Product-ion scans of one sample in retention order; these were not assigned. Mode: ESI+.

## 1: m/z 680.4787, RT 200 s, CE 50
mz,intensity
101.5346,87
102.1651,86
103.9373,91
163.5183,91
671.0269,100

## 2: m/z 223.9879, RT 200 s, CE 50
mz,intensity
54.3657,83
64.0296,90
71.5456,67
94.2659,100

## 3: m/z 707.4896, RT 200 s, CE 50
mz,intensity
81.7639,80
94.2055,93
98.5895,89
112.2602,97
153.5121,84
204.6670,83
254.2425,90
267.4792,82
361.0214,100

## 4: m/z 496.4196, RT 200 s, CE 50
mz,intensity
70.7371,82
89.0599,100
144.7175,68
222.7788,69
374.7355,83

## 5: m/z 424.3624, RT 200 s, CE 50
mz,intensity
335.8873,100

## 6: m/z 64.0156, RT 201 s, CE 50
mz,intensity
40.2996,78
40.9903,84
42.2527,78
42.5499,81
43.0042,78
43.0408,78
44.0360,83
45.9280,82
46.5348,96
48.2131,93
48.3345,85
49.1609,81
51.9920,78
52.3988,80
52.6745,84
54.4227,87
54.5723,96
55.0279,77
55.7175,83
59.3305,83
60.6649,79
61.6263,100

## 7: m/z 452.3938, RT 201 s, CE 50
mz,intensity
71.2987,45
80.2243,47
89.0592,100
103.0625,47
128.8149,60
151.4190,46
199.4978,49

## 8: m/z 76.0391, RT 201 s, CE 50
mz,intensity
40.8853,26
69.6525,30
76.0395,100

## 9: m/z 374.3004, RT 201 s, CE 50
mz,intensity
65.4913,87
185.0774,84
185.4598,96
275.7719,100

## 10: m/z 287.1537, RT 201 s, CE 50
mz,intensity
81.0699,28
97.0047,28
177.0678,78
180.0804,100
181.0892,22
287.1504,17

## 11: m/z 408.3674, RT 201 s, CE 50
mz,intensity
53.8289,81
62.4839,85
69.1717,92
74.2926,100

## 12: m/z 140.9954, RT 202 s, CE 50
mz,intensity
55.9679,42
117.9697,100

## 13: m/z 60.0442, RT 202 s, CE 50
mz,intensity
43.0178,31
60.0443,100

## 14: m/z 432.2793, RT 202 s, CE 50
mz,intensity
52.3394,86
78.3576,90
85.2954,86
287.2101,91
354.7212,90
389.6899,100

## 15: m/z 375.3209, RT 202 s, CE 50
mz,intensity
56.9877,100
75.9976,85
137.1456,90
144.0025,95

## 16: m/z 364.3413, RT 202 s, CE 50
mz,intensity
51.9052,97
82.5273,97
102.2151,84
104.2698,93
123.4845,100
315.0731,86

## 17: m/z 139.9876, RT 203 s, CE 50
mz,intensity
43.8604,71
48.1992,66
58.6575,85
73.6449,73
80.5930,75
116.9719,100
125.0419,76
135.1245,77

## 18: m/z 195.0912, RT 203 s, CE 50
mz,intensity
45.0334,100
89.0598,33
110.0513,9
195.0918,27

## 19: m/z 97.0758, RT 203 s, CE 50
mz,intensity
52.5814,8
97.0759,100

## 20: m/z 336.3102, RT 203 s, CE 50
mz,intensity
65.9742,95
68.0134,86
120.8492,100
147.9460,77
173.1954,100

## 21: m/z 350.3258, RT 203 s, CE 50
mz,intensity
138.9559,78
149.9077,86
182.7986,87
272.1941,100

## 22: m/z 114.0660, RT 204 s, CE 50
mz,intensity
44.0494,82
65.9897,11
72.0442,10
114.0659,100

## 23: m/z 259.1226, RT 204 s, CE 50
mz,intensity
72.5870,20
89.0525,21
94.0891,26
115.4658,20
126.4227,20
167.0730,100
237.3466,22

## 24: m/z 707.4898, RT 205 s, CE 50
mz,intensity
87.6676,100
252.1215,87
459.5722,99

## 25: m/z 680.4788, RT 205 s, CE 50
mz,intensity
73.1911,90
177.5309,94
237.4720,87
240.9193,100

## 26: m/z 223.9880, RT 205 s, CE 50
mz,intensity
53.5272,78
92.4014,75
95.7534,87
205.2113,100
220.6151,84

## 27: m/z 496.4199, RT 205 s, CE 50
mz,intensity
57.8937,66
89.0595,73
133.0867,100
258.1517,62

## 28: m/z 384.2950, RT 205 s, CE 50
mz,intensity
59.0490,84
242.8381,71
253.3769,86
319.6241,100

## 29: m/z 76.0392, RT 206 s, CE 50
mz,intensity
43.9510,20
45.4735,21
51.8093,23
60.2430,23
76.0395,100

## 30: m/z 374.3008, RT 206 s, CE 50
mz,intensity
57.3974,81
163.3405,98
195.3471,98
230.9793,100

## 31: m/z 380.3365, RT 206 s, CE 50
mz,intensity
69.0687,94
175.8333,100
234.1185,94
313.9089,96

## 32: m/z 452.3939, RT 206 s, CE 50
mz,intensity
89.0597,100
176.0858,49
334.1859,49
334.2442,48

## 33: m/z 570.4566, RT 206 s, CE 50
mz,intensity
65.4383,100
73.9969,89
170.9474,73
205.1252,84
216.6917,72
363.5981,84

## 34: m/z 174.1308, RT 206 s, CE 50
mz,intensity
85.9250,81
127.0427,85
135.9029,80
174.1285,100

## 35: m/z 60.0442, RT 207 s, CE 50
mz,intensity
43.0178,35
60.0443,100

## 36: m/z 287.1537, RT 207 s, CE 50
mz,intensity
74.8761,13
81.0702,15
97.0050,28
177.0671,54
180.0804,100
181.0892,25

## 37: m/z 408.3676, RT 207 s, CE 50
mz,intensity
152.1511,100
154.8186,95
199.0262,82
301.2052,84

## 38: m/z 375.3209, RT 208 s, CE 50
mz,intensity
52.3603,84
57.4173,83
62.8795,96
64.5309,100
147.8681,93
323.1581,100

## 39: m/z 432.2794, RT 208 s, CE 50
mz,intensity
148.0844,81
222.7431,79
277.0314,100
289.0299,81

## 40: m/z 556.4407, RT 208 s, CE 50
mz,intensity
58.9705,97
79.9214,86
80.0891,90
81.2546,86
94.1846,100
138.2728,81
281.5416,93

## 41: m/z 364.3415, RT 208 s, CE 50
mz,intensity
54.7010,100
62.3904,93

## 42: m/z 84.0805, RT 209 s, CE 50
mz,intensity
42.0338,100

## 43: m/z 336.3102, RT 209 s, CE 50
mz,intensity
67.6430,85
75.8325,100
213.6344,90
316.1911,92

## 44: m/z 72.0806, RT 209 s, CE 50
mz,intensity
44.0494,44
72.0807,100

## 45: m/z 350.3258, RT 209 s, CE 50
mz,intensity
129.4977,98
178.8043,100

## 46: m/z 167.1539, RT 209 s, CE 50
mz,intensity
57.6744,31
66.5566,32
154.6044,35
167.1550,100

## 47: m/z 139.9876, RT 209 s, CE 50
mz,intensity
103.9978,52
116.9720,100
139.9882,83

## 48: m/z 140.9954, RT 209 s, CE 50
mz,intensity
50.6905,47
66.7526,51
90.5205,59
109.2708,44
117.1905,54
117.9698,100

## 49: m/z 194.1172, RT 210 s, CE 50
mz,intensity
58.0651,29
107.0493,21
135.0438,100
194.1180,57

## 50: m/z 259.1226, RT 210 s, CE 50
mz,intensity
53.6613,30
59.9247,31
80.4140,35
120.3434,29
121.2003,34
158.6801,31
167.0734,100
173.9485,27
196.3108,27

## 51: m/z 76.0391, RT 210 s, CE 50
mz,intensity
41.3815,22
53.1138,27
57.1937,24
76.0394,100

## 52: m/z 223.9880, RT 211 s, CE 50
mz,intensity
95.9102,84
146.1184,92
152.0858,86
155.9743,100
160.9192,80

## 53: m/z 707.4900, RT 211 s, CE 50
mz,intensity
77.1949,71
121.6831,100
231.7693,99

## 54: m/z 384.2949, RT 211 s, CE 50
mz,intensity
53.9624,70
57.6755,78
59.0492,100
171.3595,73

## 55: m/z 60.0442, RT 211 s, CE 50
mz,intensity
42.0337,2
43.0178,37
60.0443,100

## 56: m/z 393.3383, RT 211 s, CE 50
mz,intensity
50.0202,10
104.0354,10
250.1585,16
251.1675,20
322.2522,100

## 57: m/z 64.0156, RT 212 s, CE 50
mz,intensity
45.2721,96
50.5119,100
54.4104,86
54.5670,98

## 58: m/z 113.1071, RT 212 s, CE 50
mz,intensity
58.3822,7
113.1071,100

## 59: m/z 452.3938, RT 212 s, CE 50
mz,intensity
76.1699,56
89.0598,100
93.6496,44
104.7342,54
132.4391,44

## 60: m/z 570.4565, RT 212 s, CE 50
mz,intensity
67.5134,67
69.8232,57
89.0593,100
133.0858,61
205.8004,69
232.5043,65

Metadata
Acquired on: Thermo Orbitrap Exploris 240
Run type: blank
Data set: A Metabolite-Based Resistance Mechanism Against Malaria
